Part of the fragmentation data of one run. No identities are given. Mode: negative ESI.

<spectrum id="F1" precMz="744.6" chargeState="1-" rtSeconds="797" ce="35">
<mz_values>187.1 254.6 255.7 280.6 281.1 281.9 282.5 443.6</mz_values>
<intensity_values>6 78 17 100 17 19 11 7</intensity_values>
</spectrum>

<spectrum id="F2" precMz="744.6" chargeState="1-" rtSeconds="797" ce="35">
<mz_values>254.4 255.5 280.7 282.7 310.4 414.5 528.3</mz_values>
<intensity_values>38 56 100 8 7 5 5</intensity_values>
</spectrum>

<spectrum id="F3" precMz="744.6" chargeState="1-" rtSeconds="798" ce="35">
<mz_values>254.6 255.9 280.7 442.4</mz_values>
<intensity_values>44 7 100 5</intensity_values>
</spectrum>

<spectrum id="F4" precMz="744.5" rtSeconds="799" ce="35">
<mz_values>254.5 280.6 282.6 461.8 479.8 505.8 744.3</mz_values>
<intensity_values>82 100 16 5 26 13 45</intensity_values>
</spectrum>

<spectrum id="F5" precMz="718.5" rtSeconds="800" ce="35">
<mz_values>254.6 438.3 461.8 479.8 718.2</mz_values>
<intensity_values>100 5 9 19 22</intensity_values>
</spectrum>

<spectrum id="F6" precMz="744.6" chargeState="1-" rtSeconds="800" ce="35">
<mz_values>254.5 280.5 282.5 308.7</mz_values>
<intensity_values>23 100 5 4</intensity_values>
</spectrum>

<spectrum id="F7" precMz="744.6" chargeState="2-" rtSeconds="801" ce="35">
<mz_values>254.5 280.6 281.7 282.8 479.9 487.8 505.8 673.0</mz_values>
<intensity_values>73 100 13 18 29 5 13 5</intensity_values>
</spectrum>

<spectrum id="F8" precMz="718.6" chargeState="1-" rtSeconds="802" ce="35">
<mz_values>254.5 492.9</mz_values>
<intensity_values>100 4</intensity_values>
</spectrum>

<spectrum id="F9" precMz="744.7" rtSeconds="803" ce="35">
<mz_values>252.3 254.4 280.7 282.5 380.4 396.1 479.8 505.8 518.9</mz_values>
<intensity_values>28 65 100 23 7 4 27 12 18</intensity_values>
</spectrum>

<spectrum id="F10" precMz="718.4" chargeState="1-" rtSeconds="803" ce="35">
<mz_values>254.5 386.4 458.5</mz_values>
<intensity_values>100 4 5</intensity_values>
</spectrum>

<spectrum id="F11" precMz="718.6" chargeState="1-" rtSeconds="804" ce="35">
<mz_values>254.6 357.7</mz_values>
<intensity_values>100 7</intensity_values>
</spectrum>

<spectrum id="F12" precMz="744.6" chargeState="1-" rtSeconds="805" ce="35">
<mz_values>254.6 280.6 281.1 282.0 409.6</mz_values>
<intensity_values>100 43 7 5 5</intensity_values>
</spectrum>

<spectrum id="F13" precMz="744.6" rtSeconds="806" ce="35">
<mz_values>254.6 280.7 282.8 479.8 744.2</mz_values>
<intensity_values>53 100 12 19 16</intensity_values>
</spectrum>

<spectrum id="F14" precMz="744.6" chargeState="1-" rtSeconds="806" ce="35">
<mz_values>254.5 255.4 280.6 282.5</mz_values>
<intensity_values>82 6 100 19</intensity_values>
</spectrum>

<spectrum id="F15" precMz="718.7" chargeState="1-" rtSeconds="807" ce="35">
<mz_values>254.6 361.3 366.4 374.3</mz_values>
<intensity_values>100 7 15 7</intensity_values>
</spectrum>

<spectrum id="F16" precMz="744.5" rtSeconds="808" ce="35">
<mz_values>254.6 280.7 282.7 308.8 479.7 505.7 744.2</mz_values>
<intensity_values>23 100 17 4 25 7 45</intensity_values>
</spectrum>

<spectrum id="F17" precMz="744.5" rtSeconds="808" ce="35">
<mz_values>254.6 280.6 281.7 282.7 479.8 744.4</mz_values>
<intensity_values>35 100 10 12 20 21</intensity_values>
</spectrum>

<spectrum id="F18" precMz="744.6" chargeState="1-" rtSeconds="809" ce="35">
<mz_values>254.6 280.8 318.6 416.3</mz_values>
<intensity_values>62 100 5 10</intensity_values>
</spectrum>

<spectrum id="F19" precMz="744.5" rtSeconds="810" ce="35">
<mz_values>254.4 254.8 280.5 282.6 284.3 308.4 378.3 479.7 505.7 744.4</mz_values>
<intensity_values>25 14 100 7 6 5 7 39 21 25</intensity_values>
</spectrum>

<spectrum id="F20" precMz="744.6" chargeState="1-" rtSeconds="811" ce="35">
<mz_values>254.5 280.7 281.4 282.6 342.6 390.3</mz_values>
<intensity_values>100 54 21 28 32 7</intensity_values>
</spectrum>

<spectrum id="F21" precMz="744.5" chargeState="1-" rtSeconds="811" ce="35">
<mz_values>232.4 252.6 254.9 280.9 282.8 482.4</mz_values>
<intensity_values>16 10 88 100 5 29</intensity_values>
</spectrum>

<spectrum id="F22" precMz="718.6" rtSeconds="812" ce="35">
<mz_values>254.5 256.2 479.8 718.2</mz_values>
<intensity_values>100 9 14 27</intensity_values>
</spectrum>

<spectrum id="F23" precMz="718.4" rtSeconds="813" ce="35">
<mz_values>254.6 367.7 479.8 718.3</mz_values>
<intensity_values>100 6 16 18</intensity_values>
</spectrum>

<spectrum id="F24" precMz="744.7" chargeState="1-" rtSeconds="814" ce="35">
<mz_values>254.6 280.4 282.8 309.2 328.3 364.6 367.3 368.3 384.4 392.2 398.5 472.4 600.4</mz_values>
<intensity_values>60 100 12 20 14 9 5 10 17 18 9 31 5</intensity_values>
</spectrum>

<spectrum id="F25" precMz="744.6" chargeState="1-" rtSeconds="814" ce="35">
<mz_values>254.7 280.7 416.4</mz_values>
<intensity_values>100 100 7</intensity_values>
</spectrum>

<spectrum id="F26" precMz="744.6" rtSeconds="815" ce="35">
<mz_values>254.5 280.5 282.3 282.9 461.7 472.6 479.7 524.5 744.3</mz_values>
<intensity_values>46 100 13 8 7 5 8 5 30</intensity_values>
</spectrum>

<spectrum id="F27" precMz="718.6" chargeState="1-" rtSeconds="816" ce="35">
<mz_values>254.5 255.2 256.0 306.4 316.1 336.4 359.7 365.6 400.4 414.6 477.7 494.5 572.5 698.6</mz_values>
<intensity_values>100 11 9 38 9 5 9 5 12 21 7 11 14 7</intensity_values>
</spectrum>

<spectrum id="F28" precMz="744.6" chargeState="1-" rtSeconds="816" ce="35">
<mz_values>254.5 255.9 280.6 281.7 282.4 322.3 324.3 338.6 383.1 386.4 450.5 480.4</mz_values>
<intensity_values>92 6 100 11 5 5 10 5 15 11 10 6</intensity_values>
</spectrum>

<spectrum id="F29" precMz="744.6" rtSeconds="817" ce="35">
<mz_values>254.5 280.6 282.1 461.9 479.7 488.0 505.8 744.5</mz_values>
<intensity_values>48 100 8 5 8 13 16 25</intensity_values>
</spectrum>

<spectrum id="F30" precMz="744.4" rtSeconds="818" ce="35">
<mz_values>254.0 254.6 280.6 282.8 461.6 479.9 505.7 506.2 744.2</mz_values>
<intensity_values>4 45 100 18 8 22 8 14 69</intensity_values>
</spectrum>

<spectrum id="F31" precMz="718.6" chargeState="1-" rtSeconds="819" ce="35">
<mz_values>254.2 254.7 379.2 600.4</mz_values>
<intensity_values>14 100 6 8</intensity_values>
</spectrum>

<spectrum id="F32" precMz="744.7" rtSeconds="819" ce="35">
<mz_values>254.6 280.5 281.6 282.5 404.5 414.2 479.8 505.9 530.5</mz_values>
<intensity_values>58 100 8 8 4 4 28 6 4</intensity_values>
</spectrum>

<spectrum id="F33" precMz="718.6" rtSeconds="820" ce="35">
<mz_values>254.6 255.6 479.9</mz_values>
<intensity_values>100 7 12</intensity_values>
</spectrum>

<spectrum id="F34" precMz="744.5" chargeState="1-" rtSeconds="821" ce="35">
<mz_values>254.6 280.5 282.8 460.5 494.5</mz_values>
<intensity_values>100 100 11 20 15</intensity_values>
</spectrum>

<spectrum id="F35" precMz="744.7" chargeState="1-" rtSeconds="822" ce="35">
<mz_values>254.6 255.4 280.7 282.4 352.5 376.6 390.6 394.9 450.2 468.6 520.5</mz_values>
<intensity_values>58 7 100 8 5 4 10 10 7 7 4</intensity_values>
</spectrum>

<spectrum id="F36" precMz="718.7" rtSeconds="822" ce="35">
<mz_values>254.6 424.4 479.8 552.4 658.6 718.4</mz_values>
<intensity_values>100 5 30 7 13 19</intensity_values>
</spectrum>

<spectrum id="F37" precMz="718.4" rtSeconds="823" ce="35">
<mz_values>254.6 479.8 718.3</mz_values>
<intensity_values>100 11 16</intensity_values>
</spectrum>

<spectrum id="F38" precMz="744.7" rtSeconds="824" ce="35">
<mz_values>254.6 280.6 282.5 360.5 398.3 454.2 461.8 479.6 480.3 487.9 580.6 704.7 744.4</mz_values>
<intensity_values>100 78 4 8 6 11 5 13 5 6 6 7 39</intensity_values>
</spectrum>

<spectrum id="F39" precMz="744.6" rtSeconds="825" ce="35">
<mz_values>254.6 280.6 392.3 414.1 479.7 480.5 520.2 684.6 744.3</mz_values>
<intensity_values>53 100 6 4 10 17 10 6 18</intensity_values>
</spectrum>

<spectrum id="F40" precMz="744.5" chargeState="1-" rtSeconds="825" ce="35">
<mz_values>254.5 280.7 281.4 312.4 394.5 412.3 476.2 580.4</mz_values>
<intensity_values>98 100 43 22 20 4 20 13</intensity_values>
</spectrum>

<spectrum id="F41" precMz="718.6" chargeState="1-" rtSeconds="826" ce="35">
<mz_values>254.6 255.6 405.4 474.3 514.5</mz_values>
<intensity_values>100 10 10 9 8</intensity_values>
</spectrum>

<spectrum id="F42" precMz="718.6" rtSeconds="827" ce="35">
<mz_values>254.5 470.4 479.8 594.7 698.6 718.6</mz_values>
<intensity_values>100 9 13 5 4 5</intensity_values>
</spectrum>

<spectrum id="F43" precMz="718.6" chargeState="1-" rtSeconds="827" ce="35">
<mz_values>254.6 255.2 314.6 434.4 462.4</mz_values>
<intensity_values>100 9 5 5 5</intensity_values>
</spectrum>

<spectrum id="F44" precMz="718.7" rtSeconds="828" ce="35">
<mz_values>226.6 254.6 406.4 418.5 422.4 479.7 718.7</mz_values>
<intensity_values>5 100 5 5 6 19 5</intensity_values>
</spectrum>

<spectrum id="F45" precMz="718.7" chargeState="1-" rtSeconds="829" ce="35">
<mz_values>254.7 255.7 280.7 281.8 388.3 450.4 464.3 512.8 514.6 548.7 578.4 594.5</mz_values>
<intensity_values>100 6 17 7 7 7 4 8 6 6 11 6</intensity_values>
</spectrum>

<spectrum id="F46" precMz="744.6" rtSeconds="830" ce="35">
<mz_values>167.4 254.7 255.7 280.7 282.4 479.7 505.8 744.3</mz_values>
<intensity_values>9 41 16 100 18 14 18 30</intensity_values>
</spectrum>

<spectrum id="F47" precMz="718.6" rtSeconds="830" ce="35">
<mz_values>254.7 404.4 479.8 510.7 534.6 598.5 638.5 718.3</mz_values>
<intensity_values>100 12 13 7 7 5 4 19</intensity_values>
</spectrum>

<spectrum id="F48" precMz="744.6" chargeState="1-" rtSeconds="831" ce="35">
<mz_values>254.5 280.6 281.6 372.4 394.3 449.5 478.4 494.5 500.4 558.5</mz_values>
<intensity_values>72 100 15 12 7 12 31 9 18 4</intensity_values>
</spectrum>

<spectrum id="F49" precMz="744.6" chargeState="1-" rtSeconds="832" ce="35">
<mz_values>254.6 280.6 282.6 340.7 356.4 358.8 377.8 430.3 560.7</mz_values>
<intensity_values>95 100 23 18 6 17 14 39 6</intensity_values>
</spectrum>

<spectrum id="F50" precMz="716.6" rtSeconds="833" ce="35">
<mz_values>252.7 254.6 280.7 346.4 356.3 396.8 398.5 452.3 467.6 479.5 508.8 512.4 536.6 636.7</mz_values>
<intensity_values>38 95 100 11 18 41 33 20 11 23 34 19 19 20</intensity_values>
</spectrum>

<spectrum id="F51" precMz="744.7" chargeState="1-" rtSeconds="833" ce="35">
<mz_values>254.7 280.6 336.4 366.5 500.5 548.6 564.6</mz_values>
<intensity_values>97 100 8 11 20 16 18</intensity_values>
</spectrum>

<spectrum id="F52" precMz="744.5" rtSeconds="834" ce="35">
<mz_values>254.5 280.5 281.2 282.7 426.6 466.4 479.7 480.0 504.7 644.7 724.7</mz_values>
<intensity_values>100 73 29 43 6 7 12 64 5 16 17</intensity_values>
</spectrum>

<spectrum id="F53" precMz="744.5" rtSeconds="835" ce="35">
<mz_values>254.7 280.5 281.7 282.5 444.6 479.9 505.7 540.8 744.3</mz_values>
<intensity_values>65 100 4 8 13 26 19 5 34</intensity_values>
</spectrum>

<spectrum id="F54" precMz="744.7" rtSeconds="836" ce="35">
<mz_values>254.7 280.6 281.7 282.4 308.5 461.7 479.7 505.9 564.6 576.6 644.6</mz_values>
<intensity_values>59 100 7 18 6 6 4 17 11 6 5</intensity_values>
</spectrum>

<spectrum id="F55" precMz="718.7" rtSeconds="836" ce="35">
<mz_values>254.7 479.7 494.4 718.4</mz_values>
<intensity_values>100 5 4 16</intensity_values>
</spectrum>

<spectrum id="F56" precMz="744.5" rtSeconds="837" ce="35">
<mz_values>167.3 254.6 280.6 282.6 286.3 461.8 479.7 505.9 528.5 554.6 724.7 744.2</mz_values>
<intensity_values>5 52 100 12 5 8 12 22 9 8 22 56</intensity_values>
</spectrum>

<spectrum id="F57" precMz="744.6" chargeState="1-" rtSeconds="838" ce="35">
<mz_values>254.7 280.7 281.2 282.7 356.5 368.5 428.5 434.3 449.7 484.6 512.8 598.5</mz_values>
<intensity_values>98 100 16 19 5 8 8 5 14 17 14 5</intensity_values>
</spectrum>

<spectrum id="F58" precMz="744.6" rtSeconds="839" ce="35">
<mz_values>252.5 254.6 280.6 281.6 282.7 414.4 422.3 479.8 487.8 493.5 500.3 505.8 604.6 744.7</mz_values>
<intensity_values>8 71 100 6 9 6 4 19 13 14 11 8 13 14</intensity_values>
</spectrum>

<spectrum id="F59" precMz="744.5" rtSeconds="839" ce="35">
<mz_values>254.7 280.7 282.5 306.4 308.7 444.4 446.4 460.2 479.8 505.8 540.5 744.3</mz_values>
<intensity_values>91 100 5 10 5 5 6 5 23 13 6 41</intensity_values>
</spectrum>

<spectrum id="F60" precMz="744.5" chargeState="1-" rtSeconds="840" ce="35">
<mz_values>254.3 280.6 282.5 330.4 382.3 404.4 514.6</mz_values>
<intensity_values>100 27 10 7 8 7 8</intensity_values>
</spectrum>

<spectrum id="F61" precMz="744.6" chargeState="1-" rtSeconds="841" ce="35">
<mz_values>254.5 280.6 282.4 307.5 310.5 362.4 374.6 387.6 412.5 418.3 474.6 538.6 540.3 744.7</mz_values>
<intensity_values>84 100 8 4 11 8 4 6 11 14 17 6 11 42</intensity_values>
</spectrum>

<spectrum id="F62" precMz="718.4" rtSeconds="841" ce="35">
<mz_values>254.6 479.7 657.5 718.2</mz_values>
<intensity_values>100 23 5 12</intensity_values>
</spectrum>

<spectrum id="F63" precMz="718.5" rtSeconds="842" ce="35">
<mz_values>254.6 255.4 479.8 718.2 718.7</mz_values>
<intensity_values>100 7 12 11 4</intensity_values>
</spectrum>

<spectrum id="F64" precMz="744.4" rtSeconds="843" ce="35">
<mz_values>254.7 280.5 479.7 505.9 744.1</mz_values>
<intensity_values>59 100 17 8 47</intensity_values>
</spectrum>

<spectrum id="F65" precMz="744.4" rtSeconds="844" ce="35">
<mz_values>254.7 280.6 282.4 452.2 479.9 538.7 744.2</mz_values>
<intensity_values>49 100 7 5 25 5 27</intensity_values>
</spectrum>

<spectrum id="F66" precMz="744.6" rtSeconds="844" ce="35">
<mz_values>254.4 254.8 280.7 282.9 461.3 479.8 494.4 505.8 518.3 540.6</mz_values>
<intensity_values>27 100 98 20 5 15 5 15 10 5</intensity_values>
</spectrum>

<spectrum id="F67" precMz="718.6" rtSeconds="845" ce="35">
<mz_values>254.6 376.2 480.0 494.1 718.4</mz_values>
<intensity_values>100 4 12 5 11</intensity_values>
</spectrum>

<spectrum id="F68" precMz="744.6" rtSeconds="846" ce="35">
<mz_values>254.5 255.0 280.6 282.5 390.4 394.4 461.8 479.8 505.8 524.5 744.2</mz_values>
<intensity_values>22 24 100 11 6 7 15 14 43 7 29</intensity_values>
</spectrum>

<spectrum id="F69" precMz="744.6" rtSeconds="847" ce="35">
<mz_values>254.7 280.5 281.3 479.8 500.7 505.7 744.3</mz_values>
<intensity_values>50 100 12 8 7 5 27</intensity_values>
</spectrum>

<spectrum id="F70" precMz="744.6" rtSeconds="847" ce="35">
<mz_values>254.6 280.6 281.7 282.6 405.0 408.4 479.8 505.7 580.4 624.6 636.4 744.6</mz_values>
<intensity_values>48 100 8 12 34 7 15 27 14 7 9 19</intensity_values>
</spectrum>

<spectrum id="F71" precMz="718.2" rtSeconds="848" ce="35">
<mz_values>254.6 317.1 322.4 479.8 484.4 509.6 513.4 515.4 573.6 637.7 718.3</mz_values>
<intensity_values>100 6 5 13 5 8 7 4 5 5 25</intensity_values>
</spectrum>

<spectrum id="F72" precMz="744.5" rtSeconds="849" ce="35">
<mz_values>254.5 280.7 282.6 362.4 478.5 479.6 480.2 744.2</mz_values>
<intensity_values>100 77 11 9 10 11 5 51</intensity_values>
</spectrum>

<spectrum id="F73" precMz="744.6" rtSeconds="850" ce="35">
<mz_values>254.6 280.5 282.3 309.2 348.6 364.4 464.5 478.4 479.8 604.7 744.2</mz_values>
<intensity_values>55 100 6 5 7 5 6 9 27 7 31</intensity_values>
</spectrum>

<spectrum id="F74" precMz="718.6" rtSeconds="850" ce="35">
<mz_values>254.6 434.4 460.3 479.9 534.5 658.7 718.2</mz_values>
<intensity_values>100 7 4 8 5 4 18</intensity_values>
</spectrum>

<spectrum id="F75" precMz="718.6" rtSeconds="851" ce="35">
<mz_values>254.6 422.6 479.9 554.5 615.9 658.7 718.2</mz_values>
<intensity_values>100 5 19 8 4 7 28</intensity_values>
</spectrum>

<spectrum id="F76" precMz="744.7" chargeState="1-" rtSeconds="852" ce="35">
<mz_values>254.4 280.6 336.2 354.5 386.4 394.4 414.4 436.4 470.2 480.8 497.6 516.7 520.5 744.7</mz_values>
<intensity_values>100 63 15 11 27 13 10 12 19 17 10 13 19 11</intensity_values>
</spectrum>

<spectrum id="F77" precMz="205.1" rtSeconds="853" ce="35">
<mz_values>116.3 120.2 136.4 140.1 144.5 156.4 161.7 164.4 184.4</mz_values>
<intensity_values>36 100 32 68 25 25 45 61 57</intensity_values>
</spectrum>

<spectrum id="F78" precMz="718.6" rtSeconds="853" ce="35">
<mz_values>254.5 255.5 334.2 396.4 404.2 461.8 479.7 510.6 718.3</mz_values>
<intensity_values>100 8 4 5 6 4 13 4 13</intensity_values>
</spectrum>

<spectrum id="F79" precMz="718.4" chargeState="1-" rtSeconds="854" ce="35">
<mz_values>254.5 326.3 350.4 368.6 433.2 488.5 552.7 598.5</mz_values>
<intensity_values>100 6 12 5 4 14 6 7</intensity_values>
</spectrum>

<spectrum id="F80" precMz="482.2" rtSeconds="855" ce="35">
<mz_values>208.8 302.3 321.3 325.5 337.4 353.4 357.5 361.4 377.4 397.7 401.5 421.5 441.4 461.5</mz_values>
<intensity_values>16 14 14 19 22 26 25 28 14 38 16 20 26 100</intensity_values>
</spectrum>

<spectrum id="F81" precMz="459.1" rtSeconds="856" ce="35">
<mz_values>302.5 306.5 314.5 316.5 330.4 332.4 334.3 338.5 354.5 358.4 378.4 398.4 418.4 438.4</mz_values>
<intensity_values>26 26 28 25 25 33 35 34 43 49 81 61 78 100</intensity_values>
</spectrum>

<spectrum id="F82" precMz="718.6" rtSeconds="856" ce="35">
<mz_values>254.7 384.4 402.6 438.4 479.6 482.3 494.5 578.4 638.5 718.6</mz_values>
<intensity_values>100 4 7 5 18 9 20 9 7 10</intensity_values>
</spectrum>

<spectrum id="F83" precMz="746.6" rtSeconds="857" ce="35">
<mz_values>254.6 281.0 282.7 382.1 428.2 436.9 478.4 502.4 507.8 626.6 646.8 686.6 746.3 746.7</mz_values>
<intensity_values>100 21 61 15 26 15 20 19 38 28 14 24 22 27</intensity_values>
</spectrum>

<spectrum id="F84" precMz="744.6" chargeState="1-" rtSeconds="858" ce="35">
<mz_values>254.7 280.1 280.6 282.7 316.5 348.1 372.3 375.9 408.3 410.6 416.4 445.2 446.6 479.8</mz_values>
<intensity_values>52 14 100 22 13 26 6 25 9 26 5 22 4 10</intensity_values>
</spectrum>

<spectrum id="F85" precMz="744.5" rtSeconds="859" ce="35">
<mz_values>254.7 280.5 281.2 282.7 370.1 460.7 479.9 644.7 744.3</mz_values>
<intensity_values>57 100 25 51 11 4 32 10 56</intensity_values>
</spectrum>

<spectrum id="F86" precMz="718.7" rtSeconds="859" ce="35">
<mz_values>254.6 255.4 322.5 348.1 362.6 364.4 366.6 406.6 418.4 466.5 479.8 638.5 718.8</mz_values>
<intensity_values>100 11 14 13 6 4 6 9 9 13 15 6 16</intensity_values>
</spectrum>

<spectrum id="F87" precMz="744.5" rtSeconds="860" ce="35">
<mz_values>254.6 280.6 308.7 336.6 449.3 461.9 479.7 494.5 505.7 538.5 604.6 684.7 698.2 744.3</mz_values>
<intensity_values>87 100 10 7 11 8 13 9 4 6 9 10 5 33</intensity_values>
</spectrum>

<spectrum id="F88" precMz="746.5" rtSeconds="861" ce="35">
<mz_values>254.6 255.4 282.6 298.4 339.6 458.2 476.5 489.7 594.6 606.8 620.8 660.5 726.8 746.4</mz_values>
<intensity_values>100 28 30 15 9 9 23 13 15 13 11 23 11 62</intensity_values>
</spectrum>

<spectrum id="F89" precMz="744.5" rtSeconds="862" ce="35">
<mz_values>254.5 255.8 280.5 281.6 282.8 479.7 480.1 487.8 505.8 516.6 531.8 684.7 704.9 744.4</mz_values>
<intensity_values>74 36 100 13 51 46 26 6 16 9 6 9 10 58</intensity_values>
</spectrum>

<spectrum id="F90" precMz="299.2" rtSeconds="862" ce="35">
<mz_values>154.3 194.3 196.4 197.3 238.4</mz_values>
<intensity_values>54 5 100 7 93</intensity_values>
</spectrum>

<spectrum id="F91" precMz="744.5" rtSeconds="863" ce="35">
<mz_values>254.6 280.8 281.5 282.7 408.6 417.4 422.7 460.3 505.8 538.5 578.5 603.8 724.8 744.3</mz_values>
<intensity_values>74 100 8 11 6 8 12 18 12 6 10 7 7 58</intensity_values>
</spectrum>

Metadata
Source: Mus musculus
Instrument: ABI Sciex 5500 QTrap
Run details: genotype: wild type; time: embryonic day 18.5; material: embryonic eye lens; method: EMS with IDA, negative mode, C18; chromatography: Reversed phase; Thermo Accucore C18 (100 x 4.6mm, 2um); sample source: Eye lens tissue
Dataset: Deficiency in glutathione peroxidase 4 (GPX4) results in abnormal lens development and newborn cataract
